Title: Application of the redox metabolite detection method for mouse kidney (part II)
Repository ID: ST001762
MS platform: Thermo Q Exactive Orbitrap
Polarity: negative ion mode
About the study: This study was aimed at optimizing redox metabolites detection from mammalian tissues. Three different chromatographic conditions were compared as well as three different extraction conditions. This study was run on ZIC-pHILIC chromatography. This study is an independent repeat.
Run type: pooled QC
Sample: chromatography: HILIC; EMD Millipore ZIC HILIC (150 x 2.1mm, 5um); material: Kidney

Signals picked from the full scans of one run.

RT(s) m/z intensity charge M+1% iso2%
506 174.041 1.4e6 1 6 -
506 135.971 1.3e6 - - -
506 100.986 1.1e6 - - -
507 89.024 1.7e6 - - -
509 87.009 1.5e6 - - -
510 173.009 7.0e6 1 7 -
510 347.026 4.5e6 1 13 -
510 142.999 2.3e6 - - -
510 365.036 1.5e6 - - -
510 239.115 1.5e6 1 15 -
510 254.015 1.5e6 - - -
512 71.014 1.2e6 - - -
514 394.965 2.1e6 1 16 8
515 113.024 1.4e6 - - -
516 139.985 4.8e6 1 2 -
516 71.014 2.1e6 - - -
518 145.014 3.3e6 - - -
518 111.009 2.9e6 1 7 -
518 112.988 1.8e6 1 5 -
519 101.024 2.2e6 - - -
519 87.009 1.8e6 - - -
519 387.078 1.4e6 - - -
521 195.051 1.8e7 1 8 -
521 113.024 2.0e6 - - -
521 85.029 1.7e6 1 5 -
521 401.058 1.3e6 1 16 -
522 165.040 1.2e7 1 6 -
522 89.024 3.8e6 - - -
522 118.051 1.6e6 - - -
522 357.068 1.4e6 1 16 5
524 129.019 1.7e7 1 7 -
524 147.030 8.9e6 1 6 -
524 94.981 6.9e6 - - -
524 179.056 2.6e6 - - -
524 439.149 1.2e6 1 21 4
525 383.047 6.2e6 1 14 3
525 664.119 2.4e6 - - -
527 154.062 4.9e6 1 7 -
527 130.062 2.0e6 - - -
527 331.555 1.1e6 2 33 -
527 161.046 9.7e5 - - -
528 119.035 1.9e6 - - -
528 192.023 1.4e6 1 23 -
530 124.007 5.9e6 - - -
530 88.040 4.1e6 - - -
530 294.029 1.7e6 - - -
530 371.083 1.2e6 1 11 -
534 130.062 4.0e6 - - -
534 89.024 3.9e6 - - -
534 71.014 2.8e6 - - -
534 112.988 1.5e6 - - -
534 328.117 1.3e6 - - -
534 470.061 1.0e6 - - -
535 367.052 1.6e7 1 15 -
535 88.040 5.8e6 - - -
535 387.165 3.2e6 1 16 -
535 125.018 1.9e6 - - -
535 242.080 1.7e6 1 7 -
535 436.159 1.4e6 1 25 -
535 430.112 1.3e6 1 34 -
536 318.096 7.9e7 1 11 -
537 171.006 5.1e7 1 4 -
537 175.015 3.1e6 - - -
537 175.014 1.5e6 - - -
538 256.095 1.1e7 1 10 2
538 197.022 8.8e6 - - -
538 428.109 2.2e6 - - -
538 320.100 1.7e6 - - -
540 113.024 2.6e6 - - -
541 226.048 1.4e6 - - -
541 432.128 2.6e7 - - -
541 381.110 1.7e7 1 11 3
541 603.159 3.0e6 1 18 -
541 348.061 1.4e6 1 16 -
541 434.133 1.1e6 1 6 -
543 608.160 3.7e6 - - -
543 197.007 1.2e6 - - -
544 346.056 9.3e7 1 11 -
544 115.004 1.9e7 - - -
544 433.131 4.3e6 - - -
544 385.063 3.5e6 - - -
544 127.004 1.1e6 - - -
544 134.047 1.1e6 - - -
545 522.087 1.7e7 1 21 5
545 557.143 4.6e6 1 27 -
545 693.122 1.0e6 1 27 6
545 175.025 1.2e9 1 7 1
545 351.057 5.6e7 1 13 3
545 471.070 1.2e7 1 16 4
545 174.017 9.2e6 - - -
545 362.037 6.9e6 - - -
545 87.009 3.9e6 - - -
545 114.020 1.9e6 - - -
545 124.002 1.2e6 - - -
545 506.125 1.2e6 1 31 -
545 302.044 9.7e5 1 5 -
547 186.004 9.5e6 - - -
548 124.007 1.9e8 1 2 5
548 300.039 4.9e7 1 10 5
548 249.022 1.1e7 1 5 9
548 175.037 1.8e6 - - -
548 373.039 1.8e6 - - -
548 125.007 1.6e6 - - -
548 350.049 1.1e6 - - -
548 499.051 1.1e6 - - -
550 359.043 9.0e6 - - -
550 358.046 2.4e6 - - -
550 363.040 1.0e6 - - -
551 322.021 1.7e6 - - -
551 124.012 1.2e6 - - -
553 838.140 2.3e6 - - -
553 271.004 1.6e6 - - -
553 360.046 1.3e6 - - -
556 787.121 2.6e6 1 30 11
557 145.062 2.2e7 1 5 -
557 662.103 1.7e7 1 26 6
557 540.053 7.1e6 1 20 4
557 456.086 1.6e6 1 17 -
557 375.038 1.4e6 - - -
560 91.022 1.1e6 - - -
563 371.083 1.2e6 1 15 -
563 335.065 1.1e6 1 14 -
563 131.046 1.0e6 - - -
564 94.981 6.7e6 - - -
564 195.051 5.8e6 1 7 -
564 332.076 1.7e6 - - -
567 324.094 1.2e6 - - -
570 128.035 1.5e6 - - -
570 87.009 1.2e6 - - -
573 394.965 1.7e7 1 15 -
573 257.981 2.6e6 - - -
573 102.056 1.7e6 - - -
573 277.943 1.4e6 1 9 3
573 135.971 1.2e6 - - -
576 74.025 2.1e6 - - -
576 315.081 2.0e6 1 12 -
576 135.030 1.7e6 - - -
578 102.056 4.1e6 - - -
578 110.985 2.7e6 - - -
578 168.028 2.4e6 - - -
578 132.030 2.1e6 - - -
578 338.073 1.1e6 1 17 -
579 331.072 1.5e7 - - -
579 174.041 5.4e6 1 5 -
579 145.014 3.4e6 - - -
581 146.046 1.4e8 1 6 1
581 128.035 8.7e6 1 6 -
581 74.025 2.6e6 - - -
581 307.115 1.8e6 - - -
581 383.084 1.1e6 - - -
582 369.043 2.4e6 1 10 8
584 96.970 2.4e6 - - -
585 429.105 1.0e6 1 15 1
585 214.049 4.8e7 1 5 -
585 165.019 1.3e6 1 9 -
585 75.009 9.9e5 - - -
589 503.054 1.4e7 1 20 8
589 304.061 8.2e6 1 11 5
589 251.024 1.5e6 2 29 -
591 558.065 4.9e6 1 17 -
591 132.030 5.2e7 1 5 1
591 244.059 8.5e6 1 7 1
591 153.997 8.3e6 1 7 5
591 182.059 5.7e6 1 5 -
591 96.970 5.0e6 - - -
591 481.039 4.4e6 2 37 -
591 386.063 9.8e5 1 11 -
592 381.543 2.8e6 2 29 -
592 87.009 2.2e6 - - -
592 320.357 2.0e6 3 31 -
592 394.965 2.0e6 - - -
592 446.033 1.9e6 1 16 11
592 304.044 1.5e6 1 7 4
592 78.959 1.1e6 - - -
595 171.006 3.4e7 1 4 -
595 343.020 2.2e6 1 7 -
598 363.034 7.6e6 - - -
598 229.012 3.3e6 - - -
598 381.044 2.9e6 - - -
599 270.931 1.1e6 - - -
600 426.022 9.9e6 1 12 -
602 116.928 1.6e6 - - -
602 290.945 1.4e6 1 10 3
602 273.038 1.3e6 1 9 4
602 228.944 1.1e6 - - -
604 117.019 2.5e7 1 4 1
604 73.029 1.2e6 - - -
605 323.029 7.2e6 1 11 2
608 147.030 3.1e7 1 6 1
608 274.104 3.1e6 1 10 -
608 298.070 2.0e6 1 7 2
608 203.067 1.3e6 1 7 -
608 313.044 9.8e5 - - -
610 606.075 7.2e6 1 19 5
610 367.052 6.1e6 1 14 3
610 394.965 4.5e6 1 15 -
610 409.043 3.1e6 1 15 4
610 503.054 2.4e6 1 19 7
610 302.533 2.4e6 1 7 -
610 427.054 2.1e6 1 15 6
610 391.033 1.8e6 1 14 -
610 385.063 1.8e6 1 18 -
610 318.096 1.5e6 - - -
610 331.072 1.4e6 - - -
610 304.061 1.3e6 - - -
611 191.020 3.9e7 1 7 1
611 129.019 2.1e7 1 6 1
611 209.030 9.1e6 1 7 2
611 87.009 5.7e6 1 3 -
611 487.100 3.1e6 1 15 3
611 111.009 2.7e6 1 6 -
611 165.040 2.3e6 - - -
611 99.009 2.0e6 - - -
611 85.029 1.5e6 - - -
611 168.991 1.1e6 - - -
612 401.058 7.0e6 1 14 -
612 383.047 6.8e6 1 13 4
612 419.068 2.7e6 1 13 5
612 361.018 2.4e6 1 10 4
615 163.025 2.1e6 - - -
615 460.115 1.9e6 1 19 2
615 253.050 1.6e6 1 5 5
617 75.009 1.3e6 - - -
619 105.019 1.3e6 - - -
624 347.040 1.4e7 1 11 2
624 239.016 2.2e6 1 7 11
628 96.970 8.1e6 - - -
628 115.004 1.5e6 - - -
630 133.014 2.4e7 - - -
630 105.019 4.6e6 1 4 -
630 193.035 2.4e6 1 7 -
630 229.012 1.8e6 1 6 -
630 177.004 1.3e6 1 8 -
630 445.017 1.0e6 1 10 5
632 140.012 2.6e7 1 2 1
632 260.125 2.4e6 1 10 2
632 288.997 1.0e6 1 7 -
633 237.989 5.1e6 1 2 1
634 78.959 5.1e6 - - -
636 292.923 2.7e6 - - -
637 96.970 3.5e7 - - -
637 133.014 3.2e7 1 4 1
637 194.946 1.4e7 - - -
637 176.936 7.0e6 - - -
637 115.004 2.7e6 1 5 -
637 196.895 1.1e6 - - -
637 357.000 1.0e6 1 13 4
639 259.022 3.0e6 1 9 -
639 314.905 1.1e6 - - -
640 333.059 9.8e5 - - -
643 349.022 1.3e6 1 10 -
643 425.038 1.1e6 1 18 4
643 407.028 1.0e6 1 15 -
644 629.137 1.3e6 1 23 7
645 288.120 1.7e6 1 13 -
647 143.108 1.6e6 - - -
647 277.033 1.5e6 1 10 3
650 423.022 5.3e7 1 13 4
650 422.026 1.3e7 - - -
650 152.986 1.9e6 - - -
651 255.075 1.2e6 1 6 -
652 135.030 1.3e8 1 4 1
652 179.056 4.5e7 1 6 1
652 207.014 4.5e7 1 7 2
652 415.037 3.0e6 1 14 4
652 289.033 1.8e6 1 9 4
652 395.064 1.4e6 - - -
652 161.045 1.3e6 - - -
652 91.022 1.1e6 - - -
654 445.053 3.3e6 1 14 2
654 387.118 3.0e6 1 14 3
656 228.996 1.1e6 1 7 -
659 565.048 4.7e6 1 20 5
660 482.102 9.9e5 1 18 -
667 356.099 6.4e6 1 16 3
669 362.051 1.2e7 1 10 2
671 94.981 5.3e6 - - -
673 742.071 1.7e6 1 26 7
673 309.506 1.0e6 2 19 -
675 184.986 2.0e6 1 4 -
677 259.022 1.4e6 1 8 -
679 425.081 8.5e6 1 15 9
682 275.088 6.7e6 1 11 2
683 241.059 1.3e7 - - -
684 168.981 1.4e6 - - -
690 309.087 2.0e6 1 10 4
691 88.988 3.2e6 - - -
691 146.046 2.8e6 1 6 -
691 190.036 1.3e6 1 6 -
693 209.030 1.4e6 - - -
697 254.981 2.2e6 - - -
709 611.147 3.3e6 1 25 9
710 305.069 1.5e6 2 25 -
712 96.960 5.1e6 - - -
712 123.999 1.1e6 - - -
712 194.927 1.1e6 - - -
712 216.909 9.7e5 - - -
717 394.965 1.4e6 1 17 -
719 191.020 7.0e6 1 7 -
719 123.999 2.8e6 - - -
723 175.025 1.0e7 1 7 -
723 106.996 6.7e6 1 7 -
723 213.981 1.1e6 1 10 -
725 197.977 2.1e6 - - -
725 157.014 1.4e6 - - -
725 205.035 1.2e6 - - -
727 458.902 1.6e6 1 19 -
728 197.987 2.9e8 1 7 4
728 153.997 2.2e7 1 7 5
728 152.989 8.1e6 1 5 5
728 123.999 3.7e6 1 7 -
728 135.030 2.9e6 - - -
728 394.965 2.8e6 1 15 9
728 198.986 1.5e6 - - -
728 98.490 1.0e6 - - -
730 122.991 2.3e6 - - -
730 108.004 1.9e6 - - -
732 219.968 1.3e6 1 9 8
732 200.986 9.8e5 - - -
734 197.978 1.4e6 - - -
736 394.965 5.4e6 1 15 8
736 179.056 9.8e5 - - -
743 94.981 5.0e6 - - -
749 394.965 2.9e6 1 14 -
749 135.030 1.8e6 - - -
749 96.970 1.2e6 - - -
762 129.019 1.8e6 1 6 -
762 394.966 1.3e6 1 17 -
765 579.028 5.0e6 1 18 5
780 94.981 4.5e6 - - -
791 94.981 4.5e6 - - -
804 116.928 1.0e6 - - -
810 94.981 4.6e6 - - -
834 172.958 1.7e6 - - -
844 145.098 1.3e6 1 6 -
883 194.906 6.4e6 - - -
883 272.883 1.0e6 - - -
884 116.928 9.5e6 - - -
884 117.929 1.1e6 - - -
886 173.104 2.8e6 1 7 -
889 94.981 4.0e6 - - -
898 195.906 1.0e6 - - -
922 116.928 1.0e7 - - -
922 117.929 1.2e6 - - -
938 117.929 1.1e6 - - -
971 117.929 9.9e5 - - -
979 94.981 3.8e6 - - -
998 94.981 3.8e6 - - -
1012 394.965 1.0e6 - - -
1130 100.986 1.1e6 - - -
1146 122.967 1.1e6 - - -
1152 122.967 1.8e6 - - -
1172 100.986 1.6e7 - - -
1172 824.728 1.4e6 - - -
1173 367.882 2.3e6 - - -
1173 440.860 1.9e6 - - -
1173 506.832 1.3e6 - - -
1175 94.981 3.4e6 - - -
1175 718.763 1.1e6 - - -
1178 91.022 1.1e6 - - -
1179 100.986 1.8e7 - - -
1179 347.886 2.1e6 - - -
1179 612.798 1.9e6 - - -
1182 184.968 2.6e6 - - -
1182 268.924 1.2e6 1 4 -
1184 140.978 6.7e6 - - -
1184 400.868 5.0e6 1 6 2
1184 334.896 3.8e6 - - -
1184 144.975 3.2e6 1 3 -
1184 166.957 2.1e6 - - -
1185 122.967 1.5e7 - - -
1185 188.939 1.1e7 1 3 2
1185 930.693 1.1e6 1 13 -
1187 206.950 4.3e6 1 3 -
1187 294.903 3.3e6 - - -
1187 162.960 2.9e6 - - -
1187 312.914 1.1e6 1 6 -
1188 228.932 8.1e6 - - -
1196 116.928 2.2e6 - - -
1203 416.842 1.1e6 - - -
1203 244.905 1.5e6 1 2 7
1206 204.913 2.3e6 1 3 8
1209 138.941 2.5e6 - - -
1209 260.879 1.0e6 1 3 14
1212 94.981 3.3e6 - - -
1215 72.970 3.2e6 - - -
1227 72.970 4.9e6 - - -
1232 160.949 7.9e6 1 2 -
1232 154.915 4.1e6 - - -
1232 292.827 1.3e6 1 3 -
1233 198.905 2.5e6 1 3 15
1233 118.958 1.6e6 - - -
1233 238.859 1.2e6 1 4 9
1238 236.861 5.4e6 1 3 -
1238 72.970 5.1e6 - - -
1239 116.959 2.2e7 - - -
1239 336.817 1.2e6 - - -
